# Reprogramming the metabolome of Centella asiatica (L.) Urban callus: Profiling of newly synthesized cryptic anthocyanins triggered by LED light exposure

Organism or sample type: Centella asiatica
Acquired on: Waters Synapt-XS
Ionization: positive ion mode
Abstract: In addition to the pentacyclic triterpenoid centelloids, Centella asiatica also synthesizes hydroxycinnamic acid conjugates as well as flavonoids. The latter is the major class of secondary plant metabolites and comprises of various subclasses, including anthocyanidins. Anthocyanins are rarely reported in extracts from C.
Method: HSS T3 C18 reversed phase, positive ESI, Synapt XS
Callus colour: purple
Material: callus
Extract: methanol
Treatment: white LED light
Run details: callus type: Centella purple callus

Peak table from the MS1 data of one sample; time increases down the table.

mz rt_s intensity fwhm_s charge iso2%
382.205 466 4.1e2 5 - -
413.147 466 2.3e2 1 - -
396.224 466 6.2e2 2 - -
354.232 466 3.8e2 2 - -
245.207 466 3.7e2 2 - -
300.219 466 2.9e2 1 - -
171.116 466 2.5e2 9 - -
443.208 466 6.5e2 3 1 -
401.181 466 4.9e2 2 1 -
398.199 466 2.2e2 2 1 -
403.160 467 2.4e2 3 - -
536.174 467 2.4e2 5 - -
398.204 467 2.3e2 2 - -
281.177 467 5.6e2 3 - -
191.010 467 2.6e2 5 - -
536.162 467 2.2e2 2 - -
438.155 468 2.8e2 3 - -
535.257 468 2.0e2 2 - -
247.190 468 3.4e2 5 - -
461.192 468 3.0e2 2 - -
194.136 468 2.6e2 3 - -
349.211 468 3.0e2 2 - -
438.162 468 3.0e2 2 - -
263.163 468 2.5e2 3 - -
224.151 469 2.8e2 2 - -
484.281 469 2.5e2 4 - -
344.262 469 6.0e2 3 - -
354.322 469 2.6e2 2 - -
187.140 469 2.0e2 3 - -
461.184 469 3.8e2 4 - -
327.237 470 2.4e2 4 1 -
463.197 470 2.2e2 3 - -
302.176 470 4.7e2 3 - -
280.122 470 3.4e2 8 - -
275.127 471 3.3e2 3 - -
535.150 471 2.4e2 1 - -
224.147 471 3.2e2 2 - -
171.167 471 2.1e2 2 - -
332.703 472 2.2e2 3 2 -
345.144 472 3.0e2 3 - -
247.186 472 2.5e2 1 - -
337.126 472 2.1e2 2 - -
293.143 472 5.9e2 2 - -
340.191 472 5.2e2 3 - -
446.203 472 2.8e2 2 - -
171.117 472 2.5e2 5 - -
357.151 473 5.2e2 3 - -
417.170 473 2.4e2 2 - -
357.157 473 5.4e2 1 - -
280.143 473 4.3e2 3 - -
354.311 473 2.2e2 3 - -
177.071 473 4.3e2 2 - -
200.007 473 3.6e2 14 - -
339.139 473 2.8e2 5 - -
187.143 474 2.2e2 3 - -
354.322 474 2.1e2 3 - -
193.104 474 5.2e2 3 - -
482.174 474 2.3e2 2 - -
448.192 474 2.0e2 1 - -
247.186 475 2.7e2 3 - -
452.260 475 2.3e2 2 - -
463.197 475 2.3e2 2 - -
166.105 475 2.1e2 1 - -
474.223 475 2.0e2 2 - -
407.232 475 2.6e2 2 - -
508.170 475 2.2e2 2 - -
403.158 476 6.9e2 3 1 -
477.249 476 4.9e2 3 1 -
158.975 476 2.4e2 11 - -
191.011 476 2.2e2 6 - -
231.072 476 2.1e2 3 - -
247.189 476 2.1e2 5 - -
195.119 476 5.9e2 3 - -
392.225 476 2.3e2 2 - -
476.217 476 2.2e2 2 - -
393.189 476 4.7e2 3 - -
261.147 476 3.0e2 2 - -
440.254 476 2.3e2 2 - -
407.228 476 2.1e2 1 - -
377.180 477 2.6e2 3 - -
171.115 477 2.3e2 5 - -
624.362 477 2.1e2 2 2 -
443.160 477 4.6e2 3 - -
475.227 477 2.7e2 3 - -
425.144 477 2.5e2 2 - -
187.146 478 2.0e2 5 - -
390.238 478 2.7e2 3 - -
354.178 478 2.4e2 2 - -
181.150 478 3.6e2 2 - -
284.187 478 4.4e2 3 - -
425.237 479 5.3e2 2 - -
448.218 479 2.4e2 4 - -
393.155 479 2.4e2 3 - -
325.170 479 3.3e2 4 1 -
445.168 479 2.0e2 3 - -
224.149 479 3.4e2 13 - -
445.200 479 3.9e2 2 - -
443.152 480 2.4e2 3 - -
364.218 480 3.4e2 3 1 -
443.170 480 2.3e2 2 - -
490.225 480 2.0e2 1 - -
467.143 480 4.0e2 4 - -
465.217 480 3.1e2 2 1 -
425.149 481 4.5e2 3 1 -
247.188 481 2.7e2 3 - -
354.318 481 2.6e2 6 - -
440.248 481 2.9e2 1 - -
461.177 481 3.7e2 1 - -
461.202 481 3.0e2 5 - -
194.136 481 2.8e2 12 - -
280.119 481 2.2e2 3 - -
440.254 482 2.7e2 2 - -
467.134 482 2.2e2 1 - -
415.153 482 2.0e2 3 - -
227.159 482 4.8e2 2 - -
181.150 482 4.4e2 3 - -
171.165 482 2.9e2 14 - -
354.320 482 2.3e2 2 - -
191.011 483 2.5e2 8 - -
434.205 483 2.3e2 1 - -
508.173 483 5.3e2 3 1 -
247.191 483 3.1e2 6 - -
280.126 483 2.6e2 2 - -
404.218 483 3.0e2 2 - -
158.975 484 2.2e2 6 - -
279.190 484 2.8e2 2 - -
571.352 485 2.6e2 2 - -
396.222 485 3.0e2 2 - -
396.232 485 2.5e2 4 1 -
403.160 485 6.8e2 3 - -
459.232 486 3.3e2 3 - -
396.218 486 2.9e2 2 - -
309.233 486 3.7e2 5 - -
459.223 486 2.0e2 3 - -
401.182 487 2.8e2 3 1 -
714.458 487 2.7e2 3 - -
318.121 487 5.7e2 3 - -
312.185 487 3.2e2 2 - -
500.129 487 2.2e2 1 - -
467.160 487 6.8e2 1 1 -
393.186 487 2.6e2 3 - -
714.448 488 3.0e2 2 - -
357.730 488 3.0e2 3 - -
227.160 488 2.4e2 6 - -
453.177 488 3.3e2 4 1 22
238.129 488 4.6e2 3 - -
280.122 488 3.4e2 5 - -
409.155 489 2.1e2 3 - -
181.149 489 2.0e2 2 - -
247.188 489 2.8e2 3 - -
398.226 489 2.1e2 2 - -
448.223 489 4.0e2 3 - -
461.182 490 3.0e2 5 - -
490.241 490 2.0e2 3 - -
381.214 490 3.5e2 2 1 -
411.167 490 6.3e2 3 1 -
310.153 490 2.6e2 3 - -
447.212 490 5.5e2 3 - -
363.196 490 3.0e2 2 - -
403.196 491 6.3e2 3 - -
309.235 491 4.5e2 2 - -
247.193 491 3.3e2 1 - -
314.234 491 2.0e2 2 - -
305.151 491 6.8e2 3 - -
249.085 491 5.1e2 5 - -
215.140 491 3.8e2 1 - -
290.114 491 3.8e2 5 - -
222.090 491 2.9e2 4 - -
497.160 491 2.7e2 2 - -
485.152 491 5.4e2 3 - -
177.070 491 3.2e2 3 - -
187.144 491 3.1e2 2 - -
361.126 491 3.1e2 3 - -
480.201 491 2.7e2 2 - -
181.149 491 2.7e2 2 - -
431.190 491 2.3e2 3 - -
301.102 492 6.8e2 2 1 -
290.108 492 2.8e2 2 - -
479.147 492 2.4e2 3 - -
518.177 492 3.3e2 1 - -
187.140 492 2.1e2 1 - -
308.120 492 4.9e2 2 - -
301.166 492 4.8e2 3 - -
480.208 492 3.3e2 2 1 -
435.133 493 5.8e2 3 1 -
430.175 493 4.3e2 3 - -
457.180 493 3.0e2 3 - -
330.231 493 2.0e2 3 - -
224.147 493 3.5e2 3 - -
461.190 493 4.4e2 2 - -
452.215 493 2.1e2 3 - -
171.165 494 2.8e2 6 - -
456.214 494 2.6e2 3 - -
456.224 494 2.5e2 2 - -
388.291 495 6.1e2 2 - -
460.230 495 5.2e2 4 - -
371.262 495 3.3e2 2 - -
251.140 495 2.8e2 2 - -
461.220 495 2.7e2 4 1 -
636.201 495 2.5e2 3 - -
